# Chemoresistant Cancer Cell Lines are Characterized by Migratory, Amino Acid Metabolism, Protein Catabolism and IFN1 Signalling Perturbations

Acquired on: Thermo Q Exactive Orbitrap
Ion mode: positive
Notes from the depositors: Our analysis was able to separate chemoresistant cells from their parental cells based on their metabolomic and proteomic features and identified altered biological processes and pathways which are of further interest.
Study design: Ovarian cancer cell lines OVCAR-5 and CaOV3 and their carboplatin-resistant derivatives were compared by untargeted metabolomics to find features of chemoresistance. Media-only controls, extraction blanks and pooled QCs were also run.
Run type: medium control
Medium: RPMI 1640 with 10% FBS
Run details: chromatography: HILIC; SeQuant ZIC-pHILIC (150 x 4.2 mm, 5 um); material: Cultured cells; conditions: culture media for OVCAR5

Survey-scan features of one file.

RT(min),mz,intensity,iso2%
31.12,133.960,5.4e5,-
31.14,144.103,7.3e5,-
31.15,151.097,5.9e5,-
31.15,326.823,5.2e5,-
31.17,145.030,1.9e6,-
31.17,376.748,5.2e5,-
31.18,229.181,5.3e5,-
31.20,326.829,6.5e5,-
31.20,149.023,5.8e5,-
31.23,146.964,1.4e6,-
31.23,340.281,6.8e5,-
31.23,104.071,6.3e5,-
31.23,235.874,6.1e5,-
31.24,144.966,2.8e6,-
31.26,147.002,1.9e6,-
31.26,144.957,1.7e6,-
31.26,146.955,7.2e5,-
31.27,589.645,7.2e5,-
31.30,212.085,4.9e5,-
31.32,147.000,2.2e6,-
31.32,145.007,1.9e6,-
31.32,233.871,8.6e5,-
31.32,233.953,7.9e5,-
31.35,106.957,6.8e5,-
31.35,171.149,5.7e5,-
31.35,105.957,5.7e5,-
31.36,331.254,6.1e5,-
31.38,146.958,2.1e6,-
31.38,329.845,5.9e5,-
31.41,145.005,3.0e6,-
31.41,147.004,1.2e6,-
31.41,279.159,5.7e5,-
31.41,680.571,5.3e5,-
31.44,340.281,6.7e5,-
31.46,144.934,1.9e6,-
31.47,233.934,7.8e5,-
31.47,168.069,6.5e5,-
31.53,351.752,7.2e5,-
31.53,233.946,5.0e5,-
31.55,419.056,7.3e5,-
31.56,279.159,4.8e5,-
31.58,421.055,6.8e5,-
31.58,106.086,5.8e5,-
31.59,289.097,5.9e5,-
31.59,133.960,4.8e5,-
31.61,326.823,6.8e5,-
31.61,193.891,5.8e5,-
31.61,151.097,4.9e5,-
31.62,461.686,4.8e5,-
31.64,144.966,2.3e6,-
31.64,147.029,8.1e5,-
31.65,104.071,4.8e5,-
31.68,147.004,1.5e6,-
31.68,145.868,1.3e6,-
31.68,426.739,6.3e5,-
31.73,129.958,4.7e5,-
31.79,147.000,2.5e6,-
31.79,233.954,7.0e5,-
31.79,145.046,5.5e5,-
31.82,145.024,8.7e5,-
31.83,235.952,8.8e5,-
31.83,233.870,7.9e5,-
31.83,235.868,5.5e5,-
31.86,324.806,6.8e5,-
31.91,340.281,6.8e5,-
